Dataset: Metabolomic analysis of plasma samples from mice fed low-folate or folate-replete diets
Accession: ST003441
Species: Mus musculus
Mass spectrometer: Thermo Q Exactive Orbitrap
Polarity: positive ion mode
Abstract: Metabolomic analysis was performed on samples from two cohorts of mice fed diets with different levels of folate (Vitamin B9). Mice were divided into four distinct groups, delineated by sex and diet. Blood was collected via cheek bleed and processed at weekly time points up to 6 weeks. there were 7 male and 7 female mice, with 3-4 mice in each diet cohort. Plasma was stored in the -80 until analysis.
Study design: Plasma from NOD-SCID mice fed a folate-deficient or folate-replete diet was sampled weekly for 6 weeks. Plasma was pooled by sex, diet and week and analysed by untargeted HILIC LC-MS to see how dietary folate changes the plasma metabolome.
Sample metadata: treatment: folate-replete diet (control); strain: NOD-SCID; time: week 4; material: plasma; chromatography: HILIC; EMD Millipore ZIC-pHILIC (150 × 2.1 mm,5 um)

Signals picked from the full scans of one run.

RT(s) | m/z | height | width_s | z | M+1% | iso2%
1657 | 1074.785 | 1.5e5 | 2 | - | - | -
1657 | 1083.003 | 9.9e4 | 1 | - | - | -
1657 | 1065.753 | 8.7e4 | 3 | - | - | -
1657 | 1038.163 | 8.0e4 | 2 | - | - | -
1658 | 1074.977 | 1.5e5 | 2 | - | - | -
1658 | 1035.057 | 8.3e4 | 2 | - | - | -
1658 | 1064.219 | 7.6e4 | 1 | - | - | -
1658 | 1094.534 | 7.4e4 | 4 | - | - | -
1659 | 1073.816 | 8.7e4 | 2 | - | - | -
1659 | 1090.855 | 8.2e4 | 2 | - | - | -
1659 | 1090.034 | 8.3e4 | 3 | - | - | -
1659 | 1067.490 | 8.9e4 | 4 | - | - | -
1659 | 1097.578 | 8.5e4 | 2 | - | - | -
1659 | 1094.891 | 8.4e4 | 3 | - | - | -
1659 | 1047.146 | 7.3e4 | 2 | - | - | -
1660 | 1070.996 | 7.7e4 | 2 | - | - | -
1660 | 1031.526 | 7.6e4 | 2 | - | - | -
1660 | 1089.156 | 7.3e4 | 2 | 1 | 63 | -
1661 | 1034.863 | 9.1e4 | 2 | - | - | -
1661 | 1035.123 | 8.4e4 | 1 | - | - | -
1661 | 1092.901 | 7.3e4 | 3 | - | - | -
1661 | 1035.351 | 1.0e5 | 2 | - | - | -
1661 | 1074.904 | 8.1e4 | 2 | - | - | -
1668 | 1048.098 | 7.4e4 | 3 | - | - | -
1668 | 1054.251 | 1.1e5 | 1 | - | - | -
